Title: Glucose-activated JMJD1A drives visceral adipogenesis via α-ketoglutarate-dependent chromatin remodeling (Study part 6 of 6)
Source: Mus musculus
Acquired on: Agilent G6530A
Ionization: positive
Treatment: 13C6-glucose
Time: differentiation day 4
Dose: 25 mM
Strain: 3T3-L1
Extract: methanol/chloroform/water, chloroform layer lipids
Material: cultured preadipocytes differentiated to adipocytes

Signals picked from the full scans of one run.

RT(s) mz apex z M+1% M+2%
1010 854.066 4.6e2 - - -
1010 150.028 4.2e2 - - -
1010 284.291 3.8e2 - - -
1011 114.106 5.3e2 - - -
1011 199.170 4.5e2 - - -
1011 820.742 3.3e2 - - -
1011 253.214 3.2e2 - - -
1012 241.177 3.2e2 - - -
1012 929.825 5.3e2 - - -
1012 255.232 4.2e2 - - -
1012 150.025 4.1e2 - - -
1012 848.771 3.5e2 1 58 -
1012 177.056 3.0e2 - - -
1012 806.757 2.8e2 - - -
1012 107.070 2.8e2 - - -
1013 930.833 5.1e2 - - -
1013 396.351 4.8e2 - - -
1013 219.175 4.1e2 - - -
1013 101.066 3.4e2 - - -
1013 125.100 2.9e2 - - -
1014 524.575 9.8e2 1 38 -
1014 297.244 3.4e2 - - -
1014 163.133 5.4e2 - - -
1014 365.357 5.4e2 - - -
1015 207.160 4.5e2 - - -
1015 401.292 4.1e2 - - -
1015 281.211 3.3e2 - - -
1016 509.491 1.3e3 1 40 -
1016 782.753 5.4e2 1 55 -
1016 163.137 2.8e2 - - -
1016 280.164 4.1e2 - - -
1016 253.211 3.8e2 - - -
1017 165.076 3.5e2 - - -
1017 139.117 2.8e2 - - -
1018 172.150 6.8e2 - - -
1018 510.493 3.9e2 - - -
1018 282.276 3.2e2 - - -
1018 226.199 3.0e2 - - -
1018 871.822 2.8e2 - - -
1019 869.812 4.8e2 1 65 -
1019 832.769 3.8e2 1 69 -
1019 549.485 3.5e2 - - -
1019 129.056 3.0e2 - - -
1019 523.469 2.9e2 - - -
1020 147.064 3.8e2 - - -
1020 419.312 3.4e2 - - -
1020 175.130 3.3e2 - - -
1020 791.747 3.3e2 - - -
1020 109.072 3.1e2 - - -
1020 870.806 2.9e2 - - -
1021 952.829 5.5e2 1 86 39
1021 202.146 3.7e2 - - -
1021 130.086 2.8e2 - - -
1021 872.821 2.8e2 1 65 -
1022 249.207 2.8e2 - - -
1022 549.489 4.0e2 1 42 -
1022 564.537 3.6e2 - - -
1022 437.343 3.3e2 - - -
1022 792.747 3.0e2 - - -
1022 856.774 2.9e2 1 69 -
1023 183.086 4.3e2 - - -
1023 404.236 2.7e2 - - -
1023 296.241 7.6e2 1 33 -
1023 127.112 4.6e2 - - -
1023 239.144 3.1e2 - - -
1023 413.265 3.1e2 - - -
1023 714.612 2.9e2 - - -
1023 112.077 2.8e2 - - -
1024 102.128 5.2e2 - - -
1024 253.182 3.4e2 - - -
1024 848.761 3.0e2 1 84 -
1024 169.084 2.7e2 - - -
1025 114.109 6.7e2 - - -
1025 280.161 5.4e2 - - -
1025 101.108 5.3e2 - - -
1025 155.113 2.9e2 - - -
1025 882.787 9.7e2 1 62 -
1025 199.169 5.0e2 - - -
1026 406.216 3.6e2 1 29 -
1026 894.827 3.0e2 1 76 -
1027 563.541 1.0e3 1 50 15
1027 365.361 5.2e2 - - -
1027 255.232 4.1e2 - - -
1027 155.072 3.2e2 - - -
1027 367.374 2.7e2 - - -
1028 563.537 1.1e3 - - -
1028 282.276 4.1e2 - - -
1028 817.761 3.3e2 1 83 -
1028 824.764 2.9e2 - - -
1029 561.521 4.7e2 - - -
1029 109.100 4.0e2 - - -
1029 281.210 3.8e2 - - -
1029 837.792 4.2e2 - - -
1029 822.755 3.2e2 - - -
1030 908.806 7.5e2 1 73 -
1030 365.356 4.7e2 - - -
1030 114.091 4.0e2 - - -
1030 917.831 3.0e2 - - -
1030 130.088 2.7e2 - - -
1031 284.291 5.0e2 - - -
1031 237.183 4.0e2 - - -
1031 252.186 7.1e2 - - -
1031 297.243 3.4e2 - - -
1031 313.325 2.7e2 - - -
1032 329.159 4.6e2 - - -
1033 563.533 7.1e2 - - -
1033 424.261 5.2e2 - - -
1033 690.614 3.5e2 - - -
1033 165.078 2.9e2 - - -
1033 105.068 6.4e2 - - -
1033 860.806 5.1e2 - - -
1033 916.827 3.9e2 - - -
1033 320.202 2.9e2 - - -
1034 269.213 5.5e2 - - -
1034 861.805 4.6e2 - - -
1035 280.164 4.7e2 - - -
1035 388.267 2.9e2 - - -
1035 144.102 2.8e2 - - -
1035 202.146 2.8e2 - - -
1035 347.246 3.6e2 - - -
1035 203.124 3.4e2 - - -
1035 139.115 2.9e2 - - -
1036 884.809 8.9e2 1 58 -
1036 261.148 7.5e2 - - -
1037 172.150 5.7e2 - - -
1037 183.088 5.4e2 - - -
1037 199.170 4.2e2 - - -
1037 924.012 3.7e2 - - -
1037 523.509 4.3e2 - - -
1038 854.059 4.8e2 - - -
1038 282.276 3.1e2 - - -
1038 404.234 2.9e2 - - -
1039 401.289 5.2e2 - - -
1039 366.372 8.8e2 - - -
1039 122.092 3.6e2 - - -
1040 523.504 5.6e2 1 41 -
1040 284.294 4.8e2 - - -
1040 902.813 4.0e2 - - -
1040 202.146 3.7e2 - - -
1040 396.352 3.5e2 - - -
1040 168.124 3.2e2 - - -
1041 101.071 3.4e2 - - -
1041 249.204 3.3e2 - - -
1041 253.214 3.2e2 - - -
1041 549.521 2.9e2 - - -
1041 207.158 3.9e2 - - -
1042 155.068 4.1e2 - - -
1042 890.829 2.8e2 1 80 -
1043 910.823 8.2e2 1 68 28
1043 252.190 6.6e2 - - -
1043 365.356 5.2e2 - - -
1043 111.090 4.8e2 - - -
1043 885.828 4.2e2 1 64 68
1043 237.182 3.9e2 - - -
1043 822.770 4.6e2 1 74 59
1043 205.144 2.8e2 - - -
1044 241.174 4.2e2 - - -
1044 420.232 4.1e2 - - -
1045 239.151 2.8e2 - - -
1045 241.213 3.1e2 - - -
1046 129.104 7.3e2 - - -
1046 428.381 5.7e2 - - -
1046 280.161 5.1e2 - - -
1046 143.118 3.6e2 - - -
1047 171.105 2.7e2 - - -
1048 188.131 5.6e2 - - -
1048 287.219 3.4e2 - - -
1049 848.789 3.8e2 1 61 -
1049 155.110 2.9e2 - - -
1049 269.211 4.8e2 - - -
1049 219.175 4.7e2 - - -
1049 281.209 3.6e2 - - -
1049 127.081 3.5e2 - - -
1049 406.217 3.3e2 - - -
1049 434.250 2.9e2 - - -
1049 448.291 2.8e2 - - -
1049 300.253 2.8e2 - - -
1050 183.090 4.7e2 - - -
1050 144.104 3.5e2 - - -
1050 876.798 3.2e2 - - -
1051 237.179 3.5e2 - - -
1051 426.366 6.3e2 - - -
1052 168.036 4.4e2 - - -
1053 185.116 4.1e2 - - -
1053 127.114 3.2e2 - - -
1053 129.101 1.0e3 - - -
1053 188.127 5.1e2 - - -
1053 435.320 3.7e2 - - -
1053 147.064 2.8e2 - - -
1055 282.278 3.8e2 - - -
1055 202.144 3.4e2 - - -
1055 281.213 3.1e2 - - -
1055 125.071 3.0e2 - - -
1056 414.302 9.0e2 - - -
1056 396.351 4.0e2 - - -
1056 928.824 3.1e2 - - -
1056 147.067 2.7e2 - - -
1057 930.844 1.1e3 1 64 -
1057 111.091 5.9e2 - - -
1057 834.781 4.5e2 - - -
1057 113.064 3.0e2 - - -
1057 205.143 2.9e2 - - -
1057 666.617 6.2e2 1 49 -
1057 165.077 3.3e2 - - -
1057 129.055 3.0e2 - - -
1058 387.274 6.9e2 - - -
1058 269.212 4.8e2 - - -
1058 185.119 3.8e2 - - -
1058 155.108 3.2e2 - - -
1059 241.177 4.0e2 - - -
1059 835.783 3.0e2 - - -
1059 112.045 3.0e2 - - -
1059 269.246 2.9e2 - - -
1060 866.814 4.6e2 - - -
1061 128.107 3.2e2 - - -
1061 172.145 7.6e2 - - -
1061 448.286 3.8e2 - - -
1061 227.201 3.0e2 - - -
1061 139.120 2.9e2 - - -
1061 125.101 2.8e2 - - -
1062 281.213 3.2e2 - - -
1063 810.787 1.1e3 1 52 20
1063 860.798 3.4e2 - - -
1063 313.327 3.2e2 - - -
1063 226.198 2.8e2 - - -
1063 551.500 4.7e2 1 49 -
1063 168.040 3.1e2 - - -
1063 127.083 2.9e2 - - -
1064 107.071 4.0e2 - - -
1064 850.783 3.9e2 - - -
1064 861.801 3.6e2 - - -
1064 472.433 3.0e2 - - -
1065 112.076 3.2e2 - - -
1065 249.201 3.0e2 - - -
1066 252.190 6.6e2 - - -
1066 892.829 5.6e2 1 73 -
1066 311.312 3.9e2 - - -
1066 886.810 3.5e2 - - -
1066 143.121 2.8e2 - - -
1066 327.074 2.7e2 - - -
1067 199.170 4.4e2 - - -
1067 839.812 2.9e2 - - -
1067 552.606 8.8e2 - - -
1067 101.108 5.6e2 - - -
1067 224.128 5.4e2 - - -
1067 862.809 5.0e2 - - -
1067 127.113 4.9e2 - - -
1067 819.772 4.0e2 - - -
1067 109.074 4.0e2 - - -
1067 207.157 3.7e2 - - -
1067 820.758 2.8e2 - - -
1068 822.755 2.8e2 - - -
1069 577.516 4.2e2 - - -
1069 448.282 3.8e2 - - -
1069 255.232 3.6e2 - - -
1069 185.119 3.5e2 - - -
1069 566.552 3.2e2 - - -
1069 203.122 3.0e2 - - -
1070 188.127 5.4e2 - - -
1070 553.608 3.7e2 - - -
1070 114.091 3.1e2 - - -
1071 163.135 3.0e2 - - -
1071 406.216 3.5e2 - - -
1071 237.179 3.4e2 - - -
1071 820.753 2.8e2 - - -
1072 252.190 6.6e2 - - -
1072 133.087 3.2e2 - - -
1072 910.819 3.1e2 1 68 -
1072 111.046 3.1e2 - - -
1072 165.079 2.9e2 - - -
1073 207.160 4.3e2 - - -
1073 281.210 3.8e2 - - -
1073 918.841 3.2e2 - - -
1073 101.066 3.2e2 - - -
1073 590.557 3.0e2 - - -
1073 203.126 2.8e2 - - -
1073 424.263 5.4e2 - - -
1073 918.850 3.1e2 - - -
1074 142.121 7.8e2 - - -
1075 589.553 4.8e2 - - -
1075 311.308 2.9e2 - - -
1076 226.193 3.4e2 - - -
1076 347.245 3.2e2 - - -
1076 255.230 3.2e2 - - -
1076 848.768 2.7e2 - - -
1077 889.830 2.8e2 - - -
1077 188.129 6.6e2 - - -
1077 283.268 2.9e2 - - -
1077 267.187 2.8e2 - - -
1077 206.150 2.8e2 - - -
1078 111.117 3.5e2 - - -
1078 168.121 3.3e2 - - -
1079 174.127 1.1e3 - - -
1079 122.096 6.3e2 - - -
1079 269.213 4.6e2 - - -
1079 115.077 2.9e2 - - -
1079 130.051 3.0e2 - - -
1079 155.110 2.9e2 - - -
1080 172.146 6.6e2 - - -
1080 109.100 4.2e2 - - -
1081 437.345 2.9e2 - - -
1082 165.076 4.1e2 - - -
1082 888.831 4.0e2 - - -
1082 185.116 3.8e2 - - -
1082 139.119 3.7e2 - - -
1082 130.088 3.1e2 - - -
1082 169.084 2.8e2 - - -
1083 252.187 7.6e2 - - -
1083 101.068 3.4e2 - - -
1083 127.080 2.7e2 - - -
1083 102.128 5.1e2 - - -
1083 282.278 3.0e2 - - -
1084 426.365 5.3e2 - - -
1084 125.099 2.8e2 - - -
1084 203.119 2.8e2 - - -
1086 880.831 1.2e3 1 66 20
1087 109.101 3.6e2 - - -
1087 205.142 3.3e2 - - -
1087 388.271 3.1e2 - - -
1087 205.073 2.9e2 - - -
1088 255.232 3.1e2 - - -
1088 127.084 2.9e2 - - -
1088 850.786 2.8e2 - - -
1089 396.347 3.3e2 - - -
1089 912.835 3.0e2 - - -
1089 241.213 2.9e2 - - -
1089 111.090 5.2e2 - - -
1089 207.158 3.6e2 - - -
1089 472.431 3.3e2 - - -
1091 172.145 7.2e2 - - -
1091 297.245 3.1e2 - - -
1091 280.162 5.7e2 1 27 -
1091 202.144 4.3e2 - - -
1091 419.317 3.7e2 - - -
1091 141.113 3.3e2 - - -
1091 331.216 3.3e2 - - -
1091 506.469 2.9e2 - - -
1092 203.122 3.2e2 - - -
1092 130.157 1.0e3 - - -
1092 404.235 2.8e2 - - -
1093 281.213 4.0e2 - - -
1094 252.190 6.3e2 - - -
1094 448.285 4.7e2 - - -
1094 365.358 5.2e2 - - -
1094 207.163 4.8e2 - - -
1094 850.797 2.9e2 - - -
1095 420.232 4.4e2 1 39 39
1095 101.066 3.3e2 - - -
1096 155.107 3.5e2 - - -
1096 269.212 4.0e2 - - -
1096 205.069 2.8e2 - - -
1097 147.064 4.2e2 - - -
1097 435.321 3.2e2 - - -
1098 114.109 6.3e2 - - -
1098 409.383 3.0e2 - - -
1098 415.305 2.9e2 - - -
1098 168.124 2.8e2 - - -
1099 932.859 9.6e2 1 61 -
1099 209.201 7.2e2 - - -
1099 406.217 4.2e2 - - -
1099 283.264 3.1e2 - - -
1099 226.196 2.8e2 - - -
1100 241.217 3.1e2 - - -
1100 117.095 3.0e2 - - -
1100 155.070 3.5e2 - - -
1102 387.276 6.9e2 - - -
1102 205.143 3.6e2 - - -
1102 311.317 2.8e2 - - -
1102 252.187 7.7e2 - - -
1102 219.175 4.2e2 - - -
1102 241.173 3.7e2 - - -
1102 924.012 3.2e2 - - -
1102 169.084 3.0e2 - - -
1104 252.188 8.1e2 - - -
1104 172.146 7.3e2 - - -
1104 129.053 3.5e2 - - -
1104 133.087 3.4e2 - - -
1104 139.118 3.2e2 - - -
1106 185.114 5.7e2 - - -
1106 165.079 2.9e2 - - -
1106 959.881 2.7e2 1 54 -
1108 130.161 8.5e2 - - -
1108 365.358 5.3e2 - - -
1108 419.311 3.3e2 - - -
1108 958.876 4.0e2 - - -
1108 406.218 4.0e2 - - -
1109 255.228 4.3e2 - - -
1110 207.160 4.6e2 - - -
1110 203.126 3.8e2 - - -
1110 255.232 3.6e2 - - -
1110 169.088 2.8e2 - - -
1110 393.289 6.8e2 - - -
1110 109.071 3.5e2 - - -
1111 155.072 3.2e2 - - -
1112 116.110 6.6e2 - - -
1112 101.068 3.6e2 - - -
1112 253.210 3.6e2 - - -
1112 127.082 3.6e2 - - -
1112 123.052 3.2e2 - - -
1113 144.105 2.8e2 - - -
